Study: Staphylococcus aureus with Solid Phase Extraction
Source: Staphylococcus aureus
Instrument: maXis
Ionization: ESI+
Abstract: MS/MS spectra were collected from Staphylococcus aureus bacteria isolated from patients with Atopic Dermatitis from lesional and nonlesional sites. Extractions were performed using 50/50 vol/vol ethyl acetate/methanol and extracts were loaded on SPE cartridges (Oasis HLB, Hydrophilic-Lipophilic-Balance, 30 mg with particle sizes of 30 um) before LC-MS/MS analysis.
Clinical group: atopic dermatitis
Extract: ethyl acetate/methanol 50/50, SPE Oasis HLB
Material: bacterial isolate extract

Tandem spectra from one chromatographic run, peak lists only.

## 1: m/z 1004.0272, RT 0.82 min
```text
	157.083	3
	160.807	3
	268.004	3
	388.370	3
	411.984	6
	486.655	5
	505.612	3
	538.511	3
	546.458	3
	547.504	8
	781.128	4
	905.850	3
	910.782	5
	943.992	100
	944.981	35
	945.994	12
	949.354	4
```

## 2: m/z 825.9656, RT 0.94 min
```text
	232.924	5
	245.888	8
	245.941	9
	250.914	10
	268.925	7
	329.954	4
	335.919	4
	337.902	7
	339.884	5
	373.968	4
	386.767	5
	398.931	7
	411.945	4
	449.930	5
	472.854	7
	558.009	7
	559.926	4
	561.921	14
	579.936	6
	581.925	6
	583.930	8
	613.252	7
	622.023	6
	693.964	15
	695.949	4
	696.965	5
	707.195	6
	825.971	100
```

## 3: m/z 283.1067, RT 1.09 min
```text
	139.109	8
	146.913	6
	168.056	6
	209.191	14
	215.073	11
	223.104	15
	223.200	5
	246.220	12
	253.836	6
	265.249	16
	266.239	16
	273.835	9
	281.257	17
	283.108	100
```

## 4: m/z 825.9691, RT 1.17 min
```text
	188.068	15
	225.926	11
	236.963	12
	245.900	7
	261.897	7
	265.898	9
	272.939	10
	285.903	10
	289.929	9
	317.887	7
	335.914	15
	337.912	7
	358.779	10
	377.926	7
	389.889	9
	390.917	6
	453.962	7
	467.906	7
	467.942	9
	469.922	9
	540.994	9
	561.918	7
	581.923	7
	622.056	11
	652.968	7
	695.945	11
	789.987	7
	825.971	100
```

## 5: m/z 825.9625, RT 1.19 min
```text
	170.047	6
	187.947	5
	191.962	6
	205.090	5
	229.925	5
	262.890	6
	263.900	6
	276.973	5
	308.001	5
	337.894	7
	337.952	6
	345.975	5
	357.883	5
	359.888	5
	363.954	6
	377.920	6
	419.933	5
	428.086	5
	429.938	5
	451.962	5
	469.914	10
	526.127	5
	621.967	5
	622.037	25
	622.925	5
	693.964	12
	695.943	7
	825.969	100
```

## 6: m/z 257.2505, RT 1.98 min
```text
	115.082	7
	159.880	7
	165.818	7
	192.238	7
	197.116	15
	257.250	100
```

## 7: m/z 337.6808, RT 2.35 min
```text
	107.053	5
	110.071	6
	136.077	4
	137.082	4
	140.069	5
	143.119	76
	147.079	8
	171.113	74
	172.083	3
	189.104	3
	215.123	4
	226.123	5
	227.101	9
	228.107	4
	233.128	16
	237.129	2
	240.131	3
	244.131	100
	245.134	13
	261.125	23
	263.139	5
	266.125	4
	278.250	2
	311.063	3
	319.194	2
```

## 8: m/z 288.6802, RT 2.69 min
```text
	86.092	6
	110.074	29
	111.903	4
	116.071	100
	117.076	7
	120.081	11
	129.104	7
	163.099	3
	175.090	9
	178.133	10
	183.153	16
	184.789	3
	207.153	10
	211.138	5
	223.160	37
	224.153	5
	226.120	6
	230.032	7
	234.127	6
	239.136	4
	249.104	8
	251.128	5
	251.154	25
	251.876	3
	252.150	3
	253.145	5
	269.159	6
```

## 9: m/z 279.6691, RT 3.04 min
```text
	120.082	97
	126.060	14
	128.138	8
	144.124	9
	154.121	8
	166.087	100
	169.131	16
	183.133	30
	195.110	32
	197.132	24
	198.811	10
	199.142	81
	215.121	32
	231.111	24
	232.120	14
	235.141	19
	238.945	32
	239.068	22
	245.221	19
	248.181	25
	251.123	15
	263.237	26
```

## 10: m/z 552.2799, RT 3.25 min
```text
	95.006	19
	118.089	19
	137.079	24
	148.061	19
	188.128	19
	212.099	26
	213.166	17
	229.161	35
	230.115	31
	233.130	22
	253.134	20
	267.156	17
	279.136	17
	296.172	17
	314.138	28
	324.124	17
	331.157	49
	332.150	37
	342.144	44
	346.156	17
	363.183	16
	382.316	17
	439.198	33
	468.960	17
	519.150	17
	520.250	21
	526.316	18
	552.284	100
```

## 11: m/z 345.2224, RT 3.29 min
```text
	86.098	3
	110.072	12
	183.152	4
	223.158	10
	224.154	2
	228.168	3
	229.155	100
	230.159	14
	231.163	5
	251.150	27
	252.159	5
	255.164	2
	330.196	3
```

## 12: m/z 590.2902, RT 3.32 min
```text
	169.097	32
	180.035	15
	196.133	13
	226.124	40
	229.155	100
	230.112	21
	252.107	13
	266.139	14
	270.142	15
	277.165	13
	325.205	18
	339.222	13
	340.150	13
	350.147	18
	376.143	19
	387.166	15
	413.132	12
	420.203	24
	440.248	18
	457.172	16
	462.237	17
	463.222	16
	464.741	14
	469.137	17
	571.324	16
	575.287	16
	575.326	19
	590.281	50
```
